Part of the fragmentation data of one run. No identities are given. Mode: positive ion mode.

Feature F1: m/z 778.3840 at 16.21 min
m/z        int
142.082    100
581.198    16
88.035     16
637.314    8
778.382    5
525.263    3
184.075    3
760.375    2

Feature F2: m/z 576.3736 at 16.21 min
m/z        int
413.383    100
185.052    32
285.229    27
331.177    13
102.079    13
159.063    13
203.125    12
202.095    10
123.140    8
211.138    8
129.075    8
184.096    8
111.067    8
459.348    7

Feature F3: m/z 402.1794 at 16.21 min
m/z        int
227.046    100
171.084    60
172.051    53
223.052    52
296.972    51
224.976    50
241.147    43
99.093     37
300.930    34
238.916    32
297.326    32
314.991    26
239.252    25
184.161    24

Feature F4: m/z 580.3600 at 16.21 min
m/z        int
184.093    100
524.219    6
534.316    6
478.254    4
86.080     4
562.349    3
133.018    3
324.117    2

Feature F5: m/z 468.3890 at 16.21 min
m/z        int
184.025    100
89.052     95
104.112    74
133.062    74
283.187    49
177.056    24
71.061     19
451.442    16
450.266    16
56.914     14
142.012    10
84.993     9
408.273    8
57.895     7

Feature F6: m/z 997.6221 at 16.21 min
m/z        int
485.255    100
104.092    84
997.615    44
979.520    32
200.945    28
146.898    25
462.917    22
401.161    21
519.140    21
201.256    21
443.292    19
542.090    19
670.741    18
502.954    18

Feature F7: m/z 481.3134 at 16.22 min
m/z        int
283.178    100
89.107     89
177.100    32
422.334    30
195.138    8
239.142    8
421.317    3
184.131    2
151.092    2

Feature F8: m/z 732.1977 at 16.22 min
m/z        int
210.255    100
236.173    43
254.149    17
184.072    8
218.130    8
192.122    5
175.157    5
109.122    4
208.161    4
133.112    3
95.077     3
119.081    2
81.037     2
219.232    2

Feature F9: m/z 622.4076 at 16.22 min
m/z        int
184.101    100
185.055    21
86.042     3
104.096    2

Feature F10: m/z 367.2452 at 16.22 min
m/z        int
197.093    100
311.168    18
349.304    6
95.112     5
109.131    4
255.045    4
56.947     4
201.206    3
165.050    3
111.087    3
81.010     3
83.035     3
128.063    3
243.980    3

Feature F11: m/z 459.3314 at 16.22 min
m/z        int
382.342    100
117.086    17
314.327    12
340.255    12
381.276    9
266.268    9
146.914    9
148.968    8
224.996    8
404.264    7
159.102    6
300.037    5
166.983    5
118.116    5

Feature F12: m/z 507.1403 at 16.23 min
m/z        int
367.288    100
123.075    94
104.115    71
465.296    62
184.000    60
490.342    20
124.012    20
412.017    19
447.310    11
345.324    7
367.710    7
339.259    7
121.136    6
72.076     6

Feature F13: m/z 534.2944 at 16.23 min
m/z        int
104.009    100
475.350    55
184.126    36
86.043     19
238.948    14
300.097    13
221.052    12
222.091    11
239.934    10
299.033    8
167.041    8
224.922    8
226.110    7
225.240    7

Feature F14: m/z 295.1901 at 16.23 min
m/z        int
225.019    100
73.056     18
226.984    17
56.999     10
239.103    6
277.193    6
109.082    5
95.034     4
221.099    4
133.038    4
83.062     4
81.058     4
123.096    3
85.015     3

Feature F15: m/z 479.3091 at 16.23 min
m/z        int
184.145    100
202.103    98
123.111    82
384.408    76
334.848    73
461.355    57
102.135    49
412.293    36
285.204    28
419.372    25
385.020    24
81.081     24
385.432    23
284.891    22

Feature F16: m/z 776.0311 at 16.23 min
m/z        int
510.874    100
468.837    75
542.879    60
384.677    49
514.800    48
426.827    45
606.035    32
579.159    28
715.779    25
526.977    24
716.109    20
578.761    20
484.021    18
592.032    15

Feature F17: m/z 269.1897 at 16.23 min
m/z        int
99.043     100
54.938     35
69.006     8
56.995     8
83.065     8
81.099     7
241.072    7
95.102     6
123.082    5
109.049    5
97.047     5
251.134    5
71.020     4
209.015    4

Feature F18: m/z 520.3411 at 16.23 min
m/z        int
184.042    100
104.099    72
502.374    14
461.308    9
86.071     7
337.274    3
258.077    2

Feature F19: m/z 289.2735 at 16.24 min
m/z        int
57.031     100
85.043     41
89.025     25
271.213    22
72.990     16
107.031    14
42.938     14
99.005     14
121.074    13
109.116    9
232.926    9
95.006     8
135.088    8
163.154    8

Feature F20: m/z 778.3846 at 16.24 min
m/z        int
142.163    100
143.026    23
88.092     20
582.338    15
638.342    11
581.328    6
526.226    3
637.321    2
89.053     2

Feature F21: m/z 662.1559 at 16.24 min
m/z        int
184.051    100
81.078     71
123.124    50
166.104    19
510.764    13
202.118    13
538.014    11
453.741    7
495.906    7
141.076    6
411.763    6
158.072    6
468.727    5
619.798    4

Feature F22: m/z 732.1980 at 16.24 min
m/z        int
210.171    100
211.197    97
236.170    36
184.070    35
237.177    32
255.097    30
254.139    18
219.126    13
201.087    12
212.240    12
193.201    9
492.158    9
175.184    8
492.550    8

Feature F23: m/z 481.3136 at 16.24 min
m/z        int
89.105     100
133.176    90
284.256    63
283.210    61
134.086    30
423.435    29
177.082    27
90.047     19
178.136    13
195.100    9
239.149    8
240.180    6
282.819    4
196.082    3

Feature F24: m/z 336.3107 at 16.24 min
m/z        int
89.019     100
151.065    52
57.000     34
133.023    31
71.047     26
85.057     23
319.276    12
95.082     8
149.078    8
80.985     7
68.993     7
97.116     7
107.122    6
123.108    6

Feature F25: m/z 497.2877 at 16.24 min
m/z        int
184.077    100
185.029    30
105.119    21
479.388    20
314.371    4
258.100    2

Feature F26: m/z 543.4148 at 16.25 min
m/z        int
184.076    100
104.042    81
271.955    59
482.231    35
525.387    21
484.293    15
215.960    8
86.064     8
483.304    7
335.033    6
321.097    6
105.115    5
363.011    5
294.917    4

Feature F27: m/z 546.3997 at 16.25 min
m/z        int
486.293    100
104.134    74
184.062    22
105.100    17
485.301    14
147.064    8
267.124    7
86.050     7
323.168    7
274.029    6
527.368    6
340.286    5
307.084    4
415.216    4

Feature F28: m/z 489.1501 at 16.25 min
m/z        int
348.369    100
346.392    27
347.343    23
61.970     8
317.393    7
471.348    4
315.385    3
105.051    3
428.240    3
154.993    2
274.278    2
123.058    2
411.051    2

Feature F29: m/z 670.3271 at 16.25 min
m/z        int
597.243    100
653.295    27
541.232    26
583.284    7
639.418    6
485.278    3
597.973    3
582.257    2

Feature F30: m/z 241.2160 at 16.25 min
m/z        int
69.046     100
185.089    95
57.015     91
157.021    75
83.054     53
223.150    47
95.022     41
97.038     40
71.001     37
111.148    36
109.044    33
213.167    32
67.092     32
81.076     31

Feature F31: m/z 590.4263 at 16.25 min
m/z        int
351.137    100
352.123    82
184.102    59
165.087    56
104.079    41
121.035    38
89.042     31
291.252    27
133.002    26
478.217    23
166.094    21
168.871    16
125.062    15
247.279    14

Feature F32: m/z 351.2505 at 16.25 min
m/z        int
295.188    100
121.054    14
239.082    12
56.951     11
101.013    9
151.053    9
123.136    8
109.084    6
81.099     6
85.093     6
71.082     5
333.280    5
193.086    5
89.031     5

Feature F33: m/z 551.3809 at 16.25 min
m/z        int
492.397    100
104.079    58
86.090     8
147.002    6
346.345    4
239.092    3
240.100    2
221.039    2

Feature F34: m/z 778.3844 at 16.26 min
m/z        int
142.138    100
143.073    38
88.113     22
583.248    16
144.069    11
582.236    11
639.367    8
89.051     4
638.345    4
526.196    4
527.211    3
581.307    3

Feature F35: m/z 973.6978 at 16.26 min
m/z        int
346.356    100
581.263    15
487.397    15
637.314    14
469.295    13
638.381    12
582.295    10
315.358    5
639.327    5
583.263    4
525.259    4
426.180    4
155.045    2
216.081    2

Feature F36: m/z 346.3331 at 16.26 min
m/z        int
81.076     100
121.143    92
135.137    86
57.049     73
55.076     53
109.122    44
107.115    44
272.329    40
149.129    37
71.089     36
98.136     36
85.085     35
70.099     29
58.071     22

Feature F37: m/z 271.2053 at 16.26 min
m/z        int
147.050    100
229.186    63
109.140    34
211.186    34
197.064    27
57.040     25
253.107    23
215.115    23
155.096    23
189.063    22
201.059    21
187.106    19
171.092    15
159.047    15

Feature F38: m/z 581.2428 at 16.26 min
m/z        int
525.559    100
337.218    98
393.297    91
525.101    87
469.326    70
239.301    18
413.282    7
227.284    3
524.647    3
351.415    2

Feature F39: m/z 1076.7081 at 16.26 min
m/z        int
440.307    100
439.282    92
379.263    28
111.041    26
580.984    25
351.701    23
630.232    20
136.963    19
347.309    19
508.560    18
401.223    18
583.355    16
261.135    16
104.011    16

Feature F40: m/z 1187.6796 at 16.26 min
m/z        int
492.321    100
551.377    31
184.163    4
680.132    3
491.977    3
488.395    3
85.977     3
423.463    2
295.092    2
217.135    2
305.727    2
293.279    2
724.210    2
492.810    2

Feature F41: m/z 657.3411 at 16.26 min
m/z        int
584.312    100
640.416    71
583.299    31
528.264    17
527.270    12
582.228    11
581.292    8
637.385    7
638.414    6
526.229    4
639.305    3
525.270    3
395.088    2

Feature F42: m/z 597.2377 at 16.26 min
m/z        int
541.260    100
408.984    17
485.322    16
352.935    16
579.372    6
484.862    6
83.001     5
123.068    4
147.139    4
294.950    4
255.000    4
239.128    3
544.286    3
89.048     3

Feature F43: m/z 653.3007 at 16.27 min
m/z        int
597.263    100
541.209    30
184.011    15
393.038    14
635.253    10
485.178    7
541.578    5
510.939    5
579.345    4
311.028    4
205.136    4
367.052    3
523.167    3
123.032    3

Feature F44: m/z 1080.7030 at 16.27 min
m/z        int
581.321    100
637.398    99
203.197    20
492.403    15
704.684    12
562.853    11
104.049    11
576.431    10
649.732    10
388.071    9
994.682    9
422.100    9
525.279    9
919.593    8

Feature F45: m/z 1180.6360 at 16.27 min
m/z        int
485.285    100
544.369    83
104.111    62
147.117    12
272.066    11
339.019    9
482.199    8
1056.906   6
670.920    6
635.466    5
910.351    4
414.914    4
806.890    4
1119.450   4

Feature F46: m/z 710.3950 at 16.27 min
m/z        int
74.071     100
581.249    47
637.303    30
525.211    11
184.104    3
393.198    3
581.938    2

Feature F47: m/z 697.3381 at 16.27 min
m/z        int
581.274    100
637.388    51
525.207    23
582.288    12
638.375    8
393.103    6
469.223    3
526.117    3
337.020    3

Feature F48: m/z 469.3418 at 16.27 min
m/z        int
414.128    100
83.064     32
413.067    22
240.026    21
239.048    16
160.038    14
159.015    14
141.994    12
141.007    11
228.003    10
227.098    10
84.097     9
338.049    8
337.090    7

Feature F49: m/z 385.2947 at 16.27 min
m/z        int
225.099    100
239.058    53
221.047    38
99.038     26
298.999    22
148.991    21
227.062    18
341.378    18
72.998     17
167.010    17
90.979     15
367.223    15
203.161    15
139.121    15

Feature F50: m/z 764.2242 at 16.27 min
m/z        int
581.167    100
637.360    53
184.015    47
525.099    21
127.996    15
525.513    14
333.302    12
133.027    10
581.485    10
328.170    10
401.325    9
393.289    8
585.323    8
245.774    6

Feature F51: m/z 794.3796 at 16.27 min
m/z        int
184.059    100
158.132    60
142.140    54
157.077    26
169.957    20
581.140    19
582.980    15
776.454    15
485.265    13
246.058    13
166.042    12
666.547    12
337.198    12
237.125    11

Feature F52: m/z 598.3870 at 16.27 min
m/z        int
184.084    100
104.069    73
580.370    13
89.074     10
133.003    8
86.078     6
527.429    3
73.037     3
496.244    3
371.254    3
70.978     3
257.999    2
552.175    2
85.106     2

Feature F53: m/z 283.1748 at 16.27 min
m/z        int
142.059    100
88.087     38
55.017     13
56.986     11
71.033     6
89.042     5
83.059     5
95.092     4
121.087    4
97.084     4
81.059     4
67.053     3

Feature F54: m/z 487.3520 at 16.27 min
m/z        int
346.733    100
346.205    86
315.659    33
426.329    9
469.362    7

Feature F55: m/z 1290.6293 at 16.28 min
m/z        int
637.398    100
581.286    94
525.203    17
393.008    3
337.034    3

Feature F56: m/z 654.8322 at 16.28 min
m/z        int
582.298    100
581.301    89
638.340    78
637.347    67
525.198    22
526.227    20
393.111    6
336.982    3
469.114    2
394.084    2
184.062    2

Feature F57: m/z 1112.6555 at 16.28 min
m/z        int
381.363    100
581.299    19
637.252    16
117.015    9
363.154    8
441.402    8
307.082    7
339.147    7
476.228    6
363.964    5
525.104    5
638.637    4
581.896    4
526.174    4

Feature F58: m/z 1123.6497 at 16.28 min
m/z        int
346.311    100
469.285    15
487.432    15
315.264    6
426.299    5
345.402    2
154.920    2
272.314    2
346.990    2

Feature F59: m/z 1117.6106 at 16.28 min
m/z        int
482.391    100
481.300    70
483.351    50
421.253    14
422.437    12
422.114    6
423.357    4
492.370    4
366.267    3
481.893    3

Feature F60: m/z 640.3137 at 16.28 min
m/z        int
584.260    100
528.222    34
583.266    28
527.205    22
395.116    7
339.072    5
394.154    4
472.192    4
471.120    4
396.093    4
526.255    4
338.051    3
337.069    2
340.072    2

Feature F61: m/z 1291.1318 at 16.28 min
m/z        int
581.434    100
637.169    93
638.162    88
582.313    59
581.069    53
637.581    45
751.138    35
525.264    32
525.919    16
636.777    13
283.066    11
544.064    11
575.564    6
1109.146   6

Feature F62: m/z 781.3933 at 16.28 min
m/z        int
142.059    100
143.026    42
87.976     22
144.096    19
584.269    14
640.373    10
583.316    9
88.941     7
527.227    5
184.004    5
145.131    4
528.175    4
639.496    3
582.465    3

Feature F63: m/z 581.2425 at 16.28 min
m/z        int
526.252    100
337.077    27
470.175    24
394.175    21
393.193    19
338.063    17
525.283    15
469.176    8
147.065    5
239.087    5
83.013     4
148.148    3
240.150    3
414.086    2

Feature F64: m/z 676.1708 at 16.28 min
m/z        int
198.174    100
81.074     31
94.981     26
82.995     17
184.092    15
155.116    10
97.097     8
73.016     5
551.946    5
509.961    4
425.851    4
71.054     3
89.066     3
524.942    3

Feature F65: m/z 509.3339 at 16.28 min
m/z        int
184.012    100
467.315    20
104.127    18
492.410    6
449.286    3
466.331    2

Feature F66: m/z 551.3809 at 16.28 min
m/z        int
493.332    100
104.065    52
492.317    15
105.105    14
86.071     7
146.918    6
239.116    6
221.090    5
241.213    4
225.046    4
347.294    3
227.073    3
240.107    3
223.131    3

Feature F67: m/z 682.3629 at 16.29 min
m/z        int
184.015    100
581.230    24
637.287    17
550.449    8
633.483    6
525.304    6
648.427    5
86.049     4
605.555    2
239.131    2

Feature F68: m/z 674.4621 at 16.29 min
m/z        int
183.998    100
267.138    46
415.176    36
527.372    31
323.069    30
433.248    20
471.217    14
489.053    5
86.090     5
175.157    4
219.161    4
202.031    4
201.154    4
489.461    4

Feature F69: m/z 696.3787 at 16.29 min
m/z        int
581.341    100
637.319    49
525.242    29
184.095    14
392.999    4
637.787    4
202.089    4
337.080    3
678.354    2
625.436    2

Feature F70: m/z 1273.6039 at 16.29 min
m/z        int
581.323    100
525.209    35
637.328    28
393.114    6
336.912    5
469.238    4

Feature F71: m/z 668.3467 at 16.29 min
m/z        int
581.248    100
637.393    60
184.017    28
525.239    18
517.909    7
185.209    6
123.020    6
115.032    4
285.133    4
597.496    3
581.919    3
202.106    3
476.309    3
618.517    3

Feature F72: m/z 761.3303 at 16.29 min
m/z        int
659.297    100
184.063    96
89.041     92
133.104    68
185.090    30
177.001    25
124.983    18
90.007     10
428.515    10
134.133    9
87.106     8
328.267    8
299.250    8
418.106    8

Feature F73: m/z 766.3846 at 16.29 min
m/z        int
130.046    100
184.098    56
581.228    53
637.212    22
88.049     21
637.531    17
102.076    13
95.115     13
227.102    12
695.715    9
138.132    9
109.087    9
146.967    9
437.283    8

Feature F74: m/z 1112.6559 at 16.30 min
m/z        int
381.305    100
382.338    41
458.406    30
487.335    25
676.508    23
521.965    20
639.118    20
524.716    19
645.107    18
183.984    16
303.320    15
382.665    14
554.270    14
511.273    14

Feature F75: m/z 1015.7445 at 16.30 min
m/z        int
529.434    100
184.098    53
104.126    46
511.473    14
528.830    2
470.352    2
520.291    2

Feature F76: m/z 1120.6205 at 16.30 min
m/z        int
482.492    100
481.300    44
483.356    36
484.264    30
492.221    30
817.705    24
924.072    19
532.462    17
632.143    16
941.182    15
819.458    15
424.035    15
111.130    14
340.401    14

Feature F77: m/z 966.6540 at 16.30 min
m/z        int
339.231    100
346.321    92
480.371    15
462.322    15
487.286    14
308.326    9
339.689    6
469.354    6
419.211    5
154.986    5
216.001    4
265.186    4
184.025    3
315.241    3

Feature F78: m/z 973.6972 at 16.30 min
m/z        int
346.407    100
345.311    87
469.389    16
487.453    16
486.270    10
468.394    9
314.273    6
315.175    5
425.260    4
154.848    4
345.777    3
911.421    3
468.877    2
426.208    2

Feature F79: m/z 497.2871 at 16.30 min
m/z        int
184.111    100
104.085    84
185.063    48
186.026    37
105.068    34
480.399    28
106.137    10
86.091     6
315.273    4
87.102     3
284.748    3
445.336    2
60.045     2
314.349    2

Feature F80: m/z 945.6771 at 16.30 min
m/z        int
346.361    100
469.325    13
487.382    13
469.960    6
315.206    6
659.486    6
481.022    4
581.437    4
700.889    4
783.175    4
753.130    4
294.205    4
796.699    4
110.072    4

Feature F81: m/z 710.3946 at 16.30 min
m/z        int
74.001     100
184.056    40
582.211    34
638.330    30
526.201    23
581.410    14
637.264    12
581.058    10
201.006    9
75.057     8
582.769    8
525.147    7
184.997    7
340.314    6

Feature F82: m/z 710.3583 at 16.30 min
m/z        int
74.071     100
581.256    53
637.367    51
184.084    51
525.202    14
581.725    5
328.126    5
201.048    3
534.195    3
594.374    3
202.052    3
650.694    3
336.958    3
621.830    2

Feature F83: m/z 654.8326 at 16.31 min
m/z        int
583.305    100
639.319    48
584.424    30
184.035    27
582.063    23
582.405    21
638.352    18
526.827    16
526.188    13
123.100    12
548.343    10
135.060    10
455.243    10
586.188    9

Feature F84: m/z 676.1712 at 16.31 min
m/z        int
384.767    100
184.045    89
552.952    79
510.922    76
468.834    71
356.691    53
426.685    48
525.939    47
441.873    25
197.999    21
483.722    20
199.101    20
400.798    18
427.100    18

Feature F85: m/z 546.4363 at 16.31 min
m/z        int
88.103     100
184.003    86
487.352    67
105.113    18
308.276    16
528.320    14
486.319    14
86.123     10
133.159    8
440.366    5
71.057     5
146.986    5
89.082     5
383.193    4

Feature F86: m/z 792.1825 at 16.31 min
m/z        int
184.083    100
169.074    95
297.243    75
197.144    42
123.108    40
279.256    35
252.198    34
133.067    33
253.079    32
645.340    32
139.041    25
148.931    23
212.820    22
536.256    22

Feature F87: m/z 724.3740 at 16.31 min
m/z        int
184.128    100
216.138    48
123.086    32
202.072    29
102.007    28
618.353    26
84.058     23
517.754    20
284.284    17
285.280    15
485.364    14
426.306    13
334.810    13
581.272    12

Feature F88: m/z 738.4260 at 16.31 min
m/z        int
201.100    100
184.119    86
103.110    75
328.248    51
185.193    45
111.063    38
582.379    36
202.236    36
401.080    35
285.054    30
228.102    29
722.148    26
512.170    25
84.947     23

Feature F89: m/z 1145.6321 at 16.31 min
m/z        int
466.245    100
509.271    33
448.195    30
676.061    22
104.050    20
662.766    16
639.251    16
649.150    14
690.189    14
508.913    13
346.385    11
517.519    11
789.534    11
701.870    11

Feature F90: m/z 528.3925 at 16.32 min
m/z        int
184.081    100
104.136    79
510.447    19
86.093     6
345.343    4
258.048    2

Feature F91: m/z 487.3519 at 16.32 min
m/z        int
348.348    100
346.381    27
347.406    20
317.392    6
471.392    3
428.339    3
315.365    3
154.965    2
274.327    2

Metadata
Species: Homo sapiens
MS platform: Orbitrap Eclipse
Material: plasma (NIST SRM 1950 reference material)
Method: MS/MS in quadrupole linear ion trap
Project: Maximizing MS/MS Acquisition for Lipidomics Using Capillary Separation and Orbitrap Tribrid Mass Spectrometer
